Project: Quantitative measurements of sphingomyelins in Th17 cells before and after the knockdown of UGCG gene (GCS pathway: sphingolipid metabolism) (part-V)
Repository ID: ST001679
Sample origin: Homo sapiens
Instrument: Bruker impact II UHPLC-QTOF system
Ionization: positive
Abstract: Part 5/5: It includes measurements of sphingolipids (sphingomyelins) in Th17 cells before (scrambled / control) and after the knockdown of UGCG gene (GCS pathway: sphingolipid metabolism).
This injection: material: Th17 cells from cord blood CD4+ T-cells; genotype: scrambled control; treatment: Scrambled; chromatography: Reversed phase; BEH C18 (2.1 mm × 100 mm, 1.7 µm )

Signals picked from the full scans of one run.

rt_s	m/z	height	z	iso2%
414	698.250	2.3e4	1	51
415	774.632	2.9e4	1	13
415	659.498	1.8e4	1	18
415	638.567	1.4e4	1	14
415	675.491	2.1e4	1	17
415	565.562	1.3e4	1	10
415	643.523	1.3e4	1	12
416	748.617	7.9e4	1	13
416	633.482	5.2e4	1	16
416	617.507	3.8e4	1	9
416	612.552	3.8e4	1	10
416	577.515	1.2e4	1	-
416	701.507	1.2e4	-	-
417	649.476	4.0e4	1	16
417	628.547	3.2e4	1	12
417	654.562	1.5e4	1	14
417	313.271	1.2e4	1	-
418	591.491	3.0e4	1	9
418	586.536	2.4e4	1	-
418	551.499	2.3e4	1	11
418	790.554	1.4e4	1	17
418	750.402	7.4e5	1	53
418	709.376	1.1e5	1	54
418	730.570	7.7e4	1	12
418	607.465	4.7e4	1	15
418	726.402	2.4e4	1	51
418	647.454	2.1e4	1	-
418	842.658	2.0e4	1	15
418	817.302	1.9e4	1	97
418	756.585	1.7e4	1	17
418	807.274	1.4e4	1	-
419	809.272	1.7e4	1	46
419	767.429	1.7e4	1	74
420	972.725	1.2e4	1	25
420	816.642	3.4e4	1	18
420	704.555	2.2e4	1	12
423	877.130	2.8e4	1	109
423	790.627	2.2e4	1	13
424	832.235	2.9e5	1	67
425	839.694	2.3e4	1	18
